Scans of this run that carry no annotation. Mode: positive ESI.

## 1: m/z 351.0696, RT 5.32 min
351.0695 100
312.8480 2
287.1072 5
231.0715 2
224.0985 4
205.0849 69
187.0969 2
173.0950 56
66.0660 2
54.0398 2

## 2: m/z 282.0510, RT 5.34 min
282.0524 36
267.9993 100
227.7865 14
226.0430 14
121.0431 11
117.9930 10
92.0616 12
91.0580 42
73.0476 18

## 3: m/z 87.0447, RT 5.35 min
87.0447 100
84.0157 3
70.0659 5
69.0706 74
59.0500 12
56.9656 30
55.0550 7
53.0030 5
51.9648 2

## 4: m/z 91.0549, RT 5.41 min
91.0544 100
89.0026 11
88.0048 13
72.9378 3
65.0392 21
62.0560 3
59.9310 4
57.9357 8

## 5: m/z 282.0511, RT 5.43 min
282.0521 36
267.9995 100
266.0210 16
235.9904 9
128.1610 9
92.0572 12
91.0579 47
73.0474 28
50.9744 8

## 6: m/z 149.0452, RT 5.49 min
149.0449 84
121.0287 38
102.0224 15
93.0371 62
91.0581 100
75.0266 28
73.0474 45

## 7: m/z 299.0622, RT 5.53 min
299.0620 100
285.0279 11
283.0315 22
281.0512 5
266.9997 7
223.1908 14
192.0335 3
154.9849 4
62.8942 4

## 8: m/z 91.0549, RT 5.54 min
91.0545 100
89.0023 14
88.0047 16
73.0475 6
72.9378 5
65.0393 18
57.9355 8

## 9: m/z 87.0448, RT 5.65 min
87.0447 100
84.0155 5
75.0103 3
70.0661 6
69.0707 78
69.0344 4
67.0551 4
59.0500 14
56.9656 32
55.0550 7
53.0029 5

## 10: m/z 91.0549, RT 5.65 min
91.0544 100
89.0025 13
88.0048 22
73.0476 10
72.9378 6
65.0394 19
57.9357 9

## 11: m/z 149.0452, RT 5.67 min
149.0451 65
121.1007 15
121.0648 16
121.0389 17
121.0289 57
93.0371 34
91.0580 100
75.0269 36
73.0475 38

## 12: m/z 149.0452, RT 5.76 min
149.0450 44
121.0654 16
121.0289 47
114.0739 13
93.0371 37
91.0580 100
75.0269 21
73.0476 25

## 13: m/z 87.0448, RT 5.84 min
87.0448 100
84.0157 4
70.0660 4
69.0707 82
59.0499 18
56.9656 30
55.0550 6
53.0030 5

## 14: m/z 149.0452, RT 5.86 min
149.0453 69
121.0395 13
121.0289 23
93.0375 55
91.1072 8
91.0581 100
75.0268 29
73.0475 47
65.9897 9
60.0343 7

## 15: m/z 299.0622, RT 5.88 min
299.0623 100
285.0287 8
283.0309 17
281.0508 6
275.1431 4
266.9985 5
219.0186 25
185.8043 3
184.0062 6
106.9631 3
91.0579 4
73.0479 4

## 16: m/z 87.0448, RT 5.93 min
87.0448 100
84.0156 6
75.0103 3
70.0659 9
69.0707 90
59.0500 15
56.9656 33
55.0550 4
53.0030 6

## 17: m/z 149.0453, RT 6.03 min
149.0450 65
121.0287 51
93.0703 18
93.0374 52
91.0581 100
75.0269 29
73.0475 37
72.9386 13
65.0393 15
51.0577 13

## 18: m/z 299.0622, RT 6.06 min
299.0621 100
285.0291 8
283.0300 19
281.0518 6
227.8378 4
93.0880 4

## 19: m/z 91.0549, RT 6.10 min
91.0544 100
89.0025 12
88.0045 11
76.9959 4
73.0474 5
65.0392 17
57.9356 7

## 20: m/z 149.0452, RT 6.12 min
149.0447 82
121.0289 62
99.0978 17
93.0371 47
91.0580 100
75.0270 32
73.0473 45

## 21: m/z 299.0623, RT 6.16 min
299.0621 100
285.0291 10
283.0301 23
220.0593 14
220.0333 7
213.1132 4
104.9889 4
97.9366 3
91.0581 4

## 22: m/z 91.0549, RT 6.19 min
91.0545 100
89.0028 17
88.0048 15
73.0475 7
72.9376 4
65.0393 18
57.9356 4

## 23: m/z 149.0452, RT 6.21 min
149.0451 91
131.0857 17
121.0287 36
93.0369 51
91.0635 15
91.0581 100
75.0270 40
73.0473 47

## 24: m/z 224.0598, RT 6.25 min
224.0594 100
197.0303 3
187.0941 57
186.0856 20
156.9980 5
155.9759 4

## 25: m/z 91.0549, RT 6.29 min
91.0545 100
89.0023 13
88.0051 25
73.0474 5
72.9379 5
65.0394 20
59.9311 4
57.9355 6

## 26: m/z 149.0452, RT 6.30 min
149.0448 89
121.0284 62
105.0338 17
93.0371 60
91.0581 100
75.0269 45
73.0473 60
55.0211 15

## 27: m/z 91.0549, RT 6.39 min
91.0546 100
89.0025 14
88.0049 16
73.0475 7
72.9378 4
65.0393 14
59.9309 5
57.9356 6

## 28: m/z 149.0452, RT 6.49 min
149.0453 58
121.0289 51
105.0334 22
93.0370 49
91.0580 100
73.0475 35
65.0395 16

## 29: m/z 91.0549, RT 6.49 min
91.0545 100
89.0027 18
88.0049 19
79.0220 5
73.0474 7
72.9380 4
65.0393 18
59.9310 6
57.9356 7

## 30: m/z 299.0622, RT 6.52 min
299.0619 100
285.0306 9
283.0312 15
281.0522 6
266.9989 7
223.8792 10
223.8578 7

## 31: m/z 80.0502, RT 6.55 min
80.0502 100
64.2667 6
64.2628 5
63.5714 5
53.9981 11
53.0030 37

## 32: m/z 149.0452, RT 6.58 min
149.0448 73
121.0664 18
121.0287 74
105.0343 23
93.0706 21
93.0371 74
91.0581 100
75.0268 38
73.0474 41

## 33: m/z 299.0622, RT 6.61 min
299.0619 100
285.0282 11
283.0299 18
268.9964 7
267.0005 4
243.8403 5
227.0522 6
220.0445 18
91.0581 9

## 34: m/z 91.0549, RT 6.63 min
91.0546 100
89.0027 17
88.0049 22
73.0476 6
72.9377 5
65.0394 19
60.0822 3
57.9355 8

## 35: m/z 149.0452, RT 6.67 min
149.0452 59
121.0392 22
121.0291 50
105.0343 21
93.0375 44
91.0580 100
75.0266 27
73.0476 46
65.0391 19

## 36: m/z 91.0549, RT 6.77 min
91.0545 100
89.0026 22
88.0050 21
87.0169 4
73.0475 6
65.0395 14
59.9309 4
57.9357 8
56.9654 4

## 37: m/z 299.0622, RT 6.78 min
299.0618 100
285.0288 16
283.0305 24
281.0528 6
272.1245 6
224.0968 9
224.0749 10
59.0468 5

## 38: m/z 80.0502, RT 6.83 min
80.0502 100
57.9774 5
55.0719 5
53.9983 10
53.0030 43
52.0748 5

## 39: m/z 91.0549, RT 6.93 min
91.0546 100
89.0025 16
88.0048 24
73.0476 8
72.9375 5
65.0393 16
57.9355 7

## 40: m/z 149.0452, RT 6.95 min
149.0444 69
121.0388 17
121.0288 56
93.0370 48
91.0581 100
75.0270 21
73.0476 52
67.8872 14

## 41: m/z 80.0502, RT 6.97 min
80.0502 100
76.9334 6
53.9982 11
53.0030 56

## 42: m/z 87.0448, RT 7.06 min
87.0448 100
84.0157 4
70.0659 6
69.0706 85
61.0762 3
59.0499 14
56.9656 35
55.0551 8
53.0032 6

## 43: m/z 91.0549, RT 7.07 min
91.0546 100
89.0026 24
88.0049 27
73.0476 4
72.9376 5
66.9950 5
65.0394 21
59.9311 4
57.9357 11

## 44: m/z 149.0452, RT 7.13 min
149.0455 94
143.9259 21
121.8511 17
121.0393 22
121.0290 57
93.0371 60
91.0580 100
75.0269 40
73.0476 57

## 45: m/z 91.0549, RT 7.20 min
91.0546 100
89.0027 26
88.0049 28
73.0473 7
72.9379 4
65.0393 24
57.9357 6
56.9657 4

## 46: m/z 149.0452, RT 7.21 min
149.0450 61
121.0283 44
119.8517 17
93.0371 48
91.0580 100
75.0268 30
73.0472 49
65.9338 15
65.0393 20

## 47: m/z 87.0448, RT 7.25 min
87.0447 100
84.0156 6
70.0657 3
69.0707 80
69.0344 5
59.0499 18
56.9656 37
56.9219 3
55.0550 7
53.0031 5

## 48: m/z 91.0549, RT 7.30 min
91.0547 100
89.0028 13
88.0050 26
77.0443 4
73.0477 6
65.0394 25
59.9312 5
57.9356 12
57.0345 4

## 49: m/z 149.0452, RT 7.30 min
149.0447 45
121.0283 34
101.0639 15
93.0370 38
91.0581 100
75.0268 18
73.0475 33
65.0395 15

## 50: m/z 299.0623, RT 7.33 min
299.0624 100
285.0281 15
283.0304 20
281.0499 5
268.9982 5
266.9988 7
220.0250 30
118.0150 5
91.0579 6
62.0252 5

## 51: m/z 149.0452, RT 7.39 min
149.0451 73
121.0289 53
120.9159 24
109.9670 20
93.0706 24
93.0371 66
91.0582 100
75.0269 35
73.0475 53
61.9288 20

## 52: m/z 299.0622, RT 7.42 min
299.0623 100
285.0302 7
283.0311 20
281.0518 7
254.1460 5
231.9953 6
170.8877 5
77.8913 4
67.9543 7

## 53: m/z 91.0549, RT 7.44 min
91.0546 100
89.0026 23
88.0050 28
73.0474 7
65.0393 18
57.9357 6

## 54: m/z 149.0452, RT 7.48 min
149.0450 99
131.0323 19
121.0291 42
93.0372 56
91.0580 100
83.9996 13
75.0268 41
73.0476 48
52.9001 19

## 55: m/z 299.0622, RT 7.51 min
299.0621 100
285.0256 8
283.0305 13
281.0524 7
258.9054 5
220.0371 27
200.8497 6

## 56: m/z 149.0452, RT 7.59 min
149.0452 67
121.0647 19
121.0289 38
120.0434 15
93.0371 53
91.0584 100
73.0475 46

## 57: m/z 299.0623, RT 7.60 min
299.0622 100
283.0302 22
267.0005 5
220.0326 29
153.8522 5
91.0579 7

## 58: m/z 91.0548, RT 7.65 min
91.0546 100
89.0025 15
88.8721 3
88.0047 14
73.0473 5
65.0394 19
57.9354 7

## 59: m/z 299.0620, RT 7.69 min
299.0619 100
285.0283 13
283.0306 14
232.0362 5
226.8332 6
98.9421 6
91.0578 8
72.0849 4

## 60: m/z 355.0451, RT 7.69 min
355.0438 100
285.0097 30
222.2811 18
144.9357 6
91.0582 51
73.0475 21

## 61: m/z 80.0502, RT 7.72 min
80.0501 100
72.0265 5
55.9315 6
53.9982 14
53.0030 57

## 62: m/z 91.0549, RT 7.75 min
91.0545 100
89.0023 11
88.0047 29
72.9381 6
65.0393 16
59.9310 6
57.9355 10

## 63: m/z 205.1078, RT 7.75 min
197.0663 18
194.0310 4
181.0729 3
171.0142 100
155.0193 25
153.0039 11
92.9478 2

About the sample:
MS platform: Q Exactive HF
Run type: pooled QC
Dataset: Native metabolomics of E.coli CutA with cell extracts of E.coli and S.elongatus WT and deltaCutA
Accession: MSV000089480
